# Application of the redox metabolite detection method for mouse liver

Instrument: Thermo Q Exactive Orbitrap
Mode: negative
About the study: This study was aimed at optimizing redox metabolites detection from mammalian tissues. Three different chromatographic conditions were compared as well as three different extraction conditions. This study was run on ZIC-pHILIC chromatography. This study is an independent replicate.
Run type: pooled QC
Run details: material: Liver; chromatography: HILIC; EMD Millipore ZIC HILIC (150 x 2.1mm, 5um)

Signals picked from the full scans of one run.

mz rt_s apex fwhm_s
361.018 610 3.7e5 11
85.030 610 2.9e5 30
168.991 610 2.5e5 15
428.027 610 2.4e5 15
628.059 610 2.3e5 13
203.068 610 2.2e5 13
419.069 610 1.8e5 11
185.057 610 1.3e5 13
379.029 610 1.2e5 10
96.978 610 9.8e4 30
425.003 610 5.2e4 10
127.999 610 3.8e4 21
366.993 610 3.8e4 10
225.049 610 3.7e4 11
509.082 610 3.6e4 9
443.014 610 3.5e4 9
679.131 610 3.5e4 8
563.070 610 3.4e4 11
164.955 610 3.1e4 23
313.004 610 2.8e4 28
117.056 610 2.8e4 24
650.041 612 3.9e4 14
644.026 612 3.4e4 9
207.015 613 1.2e5 34
210.034 613 8.0e4 23
174.052 613 6.2e4 13
820.087 613 3.2e4 9
246.977 613 3.2e4 9
131.024 613 2.9e4 18
96.009 613 2.8e4 37
258.038 614 9.4e4 13
351.098 614 4.2e4 8
163.025 615 1.6e5 39
294.994 615 6.5e4 17
130.999 615 5.9e4 28
613.143 615 3.5e4 12
166.023 615 3.5e4 66
109.041 615 2.9e4 80
197.996 615 2.8e4 9
390.982 616 6.3e4 20
343.029 616 4.6e4 13
152.981 617 1.9e5 24
105.019 617 1.7e5 76
405.029 617 7.4e4 11
213.002 617 6.9e4 22
423.040 617 6.4e4 12
192.973 617 6.3e4 15
281.028 617 4.1e4 14
533.136 617 3.5e4 11
116.035 617 2.9e4 37
252.994 618 4.1e4 16
260.089 619 3.1e4 21
164.981 619 3.1e4 15
561.051 619 2.8e4 11
171.041 619 2.8e4 13
306.986 620 1.7e5 9
375.038 620 5.9e4 7
570.999 620 3.7e4 7
286.061 621 1.2e5 8
267.074 621 9.7e4 14
257.982 621 8.7e4 9
122.968 621 5.5e4 20
332.063 621 5.2e4 8
340.126 621 4.8e4 7
364.992 621 3.9e4 9
382.551 621 3.4e4 10
228.997 621 2.9e4 17
219.969 621 2.7e4 22
539.067 623 3.4e4 13
369.023 624 2.6e5 11
100.986 624 1.8e5 73
173.016 624 1.6e5 15
391.004 624 7.8e4 11
197.996 624 7.3e4 9
154.948 624 5.2e4 37
231.028 624 4.9e4 11
123.902 624 3.8e4 48
232.925 624 3.4e4 29
198.955 624 3.3e4 35
424.980 624 2.9e4 11
190.036 624 2.8e4 24
351.058 625 4.8e4 9
156.943 626 1.2e5 20
222.915 626 6.6e4 11
140.978 626 5.3e4 18
228.932 626 4.2e4 11
297.107 626 2.9e4 10
259.985 626 2.8e4 7
380.048 627 3.4e4 9
239.035 627 3.3e4 12
275.125 628 2.3e5 12
188.940 628 5.0e4 15
113.024 630 1.1e5 26
103.004 630 6.3e4 20
154.996 630 4.4e4 24
93.019 630 3.2e4 13
201.986 630 3.0e4 9
473.081 631 3.1e4 13
306.985 632 3.9e5 4
317.033 632 1.6e5 5
503.055 632 1.5e5 4
309.047 632 1.4e5 4
257.982 632 1.4e5 4
286.060 632 1.3e5 8
96.977 632 9.6e4 18
396.971 632 8.2e4 4
133.009 632 7.7e4 13
570.998 632 6.9e4 6
364.991 632 6.1e4 4
369.068 632 5.5e4 6
224.916 632 5.2e4 8
351.058 632 5.1e4 7
332.063 632 5.1e4 4
340.125 632 4.1e4 7
259.984 632 4.1e4 6
127.077 632 3.8e4 118
86.025 632 3.7e4 28
375.038 632 3.4e4 3
260.992 632 3.4e4 7
172.025 632 3.0e4 20
393.048 634 3.2e4 13
177.004 635 1.2e5 15
259.971 635 7.8e4 9
236.988 635 7.8e4 13
237.989 635 7.2e4 12
445.017 635 6.4e4 12
312.995 635 6.4e4 11
420.022 635 5.6e4 9
206.031 635 4.8e4 13
291.012 635 4.2e4 12
260.892 635 3.6e4 18
377.017 635 3.3e4 9
174.017 635 3.2e4 35
395.028 635 3.1e4 10
92.025 635 3.0e4 20
277.145 635 2.8e4 7
322.045 636 3.3e5 13
333.027 636 6.5e4 12
252.973 636 4.9e4 12
275.022 637 1.3e5 9
378.982 637 1.1e5 15
335.043 637 8.4e4 10
453.066 637 7.0e4 10
319.012 637 5.0e4 11
357.948 637 4.9e4 8
169.124 637 3.6e4 92
232.894 637 3.4e4 11
288.997 637 3.1e4 7
252.924 637 3.0e4 5
355.089 638 2.7e5 15
254.913 638 1.6e5 11
334.880 638 6.9e4 11
216.929 639 4.0e5 15
314.906 639 3.1e5 13
174.947 639 2.2e5 18
492.943 639 1.3e5 10
198.918 639 1.3e5 18
412.883 639 1.2e5 11
476.959 639 8.9e4 12
434.865 639 8.4e4 12
136.962 639 8.1e4 31
292.924 639 7.7e4 9
337.078 639 6.0e4 15
168.991 639 5.7e4 18
532.842 639 5.3e4 10
356.862 639 4.6e4 11
93.019 639 4.4e4 11
98.974 639 4.2e4 22
454.839 639 4.0e4 11
254.875 639 3.8e4 15
158.925 639 3.6e4 13
214.883 639 3.5e4 11
268.983 639 3.3e4 10
361.022 639 3.1e4 11
596.918 640 2.8e4 13
357.000 641 3.4e5 11
133.017 641 1.4e5 7
409.044 641 1.2e5 13
236.903 641 6.9e4 12
519.053 641 6.3e4 9
88.988 641 5.0e4 15
356.092 641 4.3e4 13
136.950 641 3.9e4 24
408.047 641 3.6e4 12
456.847 641 3.5e4 13
96.966 641 3.3e4 13
185.118 641 3.2e4 68
330.871 641 2.9e4 13
336.888 642 1.2e5 14
136.033 643 3.9e5 9
349.022 643 2.9e5 12
629.137 643 2.4e5 11
118.952 643 1.2e5 37
261.038 643 1.1e5 11
152.927 643 9.6e4 31
348.026 643 6.8e4 12
503.162 643 4.4e4 20
601.140 643 4.2e4 19
554.825 643 3.7e4 12
306.083 643 3.6e4 9
159.066 643 3.2e4 57
467.046 645 1.0e5 15
238.910 645 6.4e4 18
221.182 645 2.9e4 17
506.969 647 3.8e4 10
549.063 647 2.8e4 12
407.028 648 2.6e5 9
286.919 648 2.2e5 165
257.982 648 1.7e5 3
101.061 648 1.7e5 42
602.988 648 1.5e5 4
393.012 648 1.3e5 15
425.039 648 1.2e5 14
328.938 648 1.2e5 18
135.024 648 1.1e5 11
351.038 648 1.1e5 15
387.011 648 1.1e5 13
426.937 648 7.8e4 6
364.991 648 7.1e4 6
197.977 648 5.8e4 42
406.032 648 5.7e4 11
260.993 648 4.5e4 7
446.933 648 4.5e4 19
392.016 648 3.7e4 11
462.897 648 3.4e4 14
127.004 648 3.2e4 26
116.983 648 3.0e4 55
288.120 648 3.0e4 11
391.033 649 3.5e5 6
503.055 649 2.4e5 4
286.060 649 1.5e5 4
411.059 649 1.0e5 6
390.037 649 8.5e4 6
340.125 649 6.1e4 7
304.061 649 5.9e4 4
332.062 649 5.5e4 4
379.033 649 4.5e4 7
152.986 650 1.3e5 15
135.035 650 1.0e5 13
88.988 650 8.0e4 11
221.060 650 5.8e4 13
160.962 650 4.2e4 13
423.053 650 3.2e4 13
425.027 651 2.1e5 13
408.992 651 7.5e4 12
346.948 651 5.0e4 18
228.997 652 3.3e5 22
497.055 652 2.1e5 11
326.974 652 1.8e5 17
96.977 652 9.7e4 15
212.033 652 9.5e4 13
519.037 652 9.1e4 8
199.001 652 7.0e4 15
489.027 652 4.0e4 15
72.993 652 3.8e4 37
93.019 652 3.8e4 15
579.075 652 3.6e4 8
203.067 652 3.3e4 9
341.109 652 2.9e4 24
157.012 654 1.5e5 22
263.475 654 1.3e5 15
437.019 654 1.3e5 13
415.037 654 9.4e4 13
456.993 654 8.1e4 13
535.037 654 5.1e4 15
253.086 654 3.2e4 11
519.191 654 3.1e4 26
342.939 654 3.0e4 18
151.077 654 2.9e4 24
319.044 655 9.2e4 14
387.118 655 9.1e4 14
348.956 656 1.2e5 20
527.957 656 1.0e5 15
310.989 656 7.5e4 24
459.001 656 6.3e4 12
176.020 656 6.2e4 15
197.996 656 4.4e4 39
533.206 656 3.9e4 13
388.966 656 3.6e4 5
254.989 656 3.3e4 22
390.955 656 2.9e4 23
685.011 658 9.4e4 14
239.004 658 3.9e4 22
505.989 659 2.9e5 20
213.186 659 5.3e4 170
795.057 659 4.7e4 11
104.035 659 4.6e4 15
206.989 659 3.4e4 28
609.013 659 3.4e4 13
587.031 660 1.7e5 13
152.989 661 1.8e5 26
402.996 661 1.6e5 15
325.520 661 1.3e5 13
652.049 661 9.9e4 12
189.052 661 6.5e4 13
473.170 661 5.4e4 22
135.026 661 5.2e4 13
706.992 661 5.1e4 15
453.021 661 3.1e4 13
96.977 663 8.2e4 20
135.036 663 7.9e4 22
570.074 666 4.2e4 13
257.982 667 1.0e5 6
286.060 667 6.4e4 5
503.055 667 6.0e4 4
570.998 667 5.7e4 6
332.062 667 4.2e4 6
390.037 667 4.0e4 6
536.069 667 3.3e4 11
259.984 667 2.9e4 7
230.997 667 2.8e4 11
307.989 667 2.8e4 7
180.522 670 2.8e5 13
558.066 670 2.4e5 32
384.033 670 2.3e5 13
78.959 670 2.2e5 13
282.085 670 9.2e4 13
482.010 670 6.8e4 13
406.015 670 6.6e4 11
460.028 670 4.9e4 12
122.033 670 3.5e4 39
725.112 670 3.4e4 9
278.529 670 3.3e4 16
503.992 670 3.1e4 13
644.065 672 3.0e4 11
622.083 673 6.3e4 10
742.072 674 3.5e5 18
309.507 674 2.7e5 13
286.060 674 6.5e4 4
620.023 674 6.1e4 13
570.998 675 6.0e4 14
199.001 676 1.1e5 15
378.982 676 9.4e4 16
357.000 676 9.0e4 15
467.045 676 5.5e4 12
212.955 676 3.7e4 15
138.980 676 3.1e4 13
489.027 676 3.1e4 17
519.052 677 1.0e5 10
349.055 677 1.0e5 17
184.986 678 2.0e5 28
118.999 678 1.1e5 15
160.962 678 8.7e4 18
197.977 678 6.5e4 26
541.034 678 4.6e4 9
337.000 678 4.5e4 8
764.056 678 3.6e4 20
168.013 678 3.4e4 85
425.081 681 1.8e5 13
149.010 681 4.4e4 31
447.063 681 2.8e4 9
371.539 683 1.2e5 12
744.085 683 6.4e4 22
289.068 683 6.1e4 10
232.925 683 3.8e4 26
271.057 683 3.6e4 10
168.981 683 3.5e4 13
93.019 683 3.4e4 11
535.084 684 1.9e5 12
653.158 685 8.0e4 11
224.916 685 7.2e4 20
268.050 685 6.8e4 13
158.944 685 6.4e4 77
141.092 685 4.2e4 116
187.098 685 4.0e4 142
332.031 685 3.3e4 7
260.892 685 3.0e4 27
665.217 687 8.0e4 22
326.074 687 6.5e4 11
580.047 687 3.7e4 12
298.047 687 3.6e4 15
267.038 687 2.9e4 10
204.913 687 2.9e4 24
199.098 687 2.8e4 42
367.052 689 2.3e5 6
351.058 689 2.0e5 7
146.046 689 2.0e5 13
304.061 689 1.6e5 4
371.084 689 1.4e5 6
340.125 689 1.3e5 4
347.039 689 1.1e5 4
375.038 689 9.0e4 7
319.048 689 8.1e4 4
323.029 689 7.9e4 6
197.995 689 7.0e4 33
309.088 689 6.4e4 13
379.069 689 6.3e4 7
356.387 689 5.3e4 10
606.075 689 4.9e4 5
318.083 689 4.4e4 8
137.967 689 4.2e4 31
302.052 689 3.7e4 7
358.047 689 3.2e4 9
159.030 689 3.2e4 13
331.072 689 3.1e4 6
305.213 689 2.8e4 10
229.012 689 2.8e4 7
503.055 690 3.9e5 4
570.998 690 2.7e5 4
346.056 690 2.4e5 6
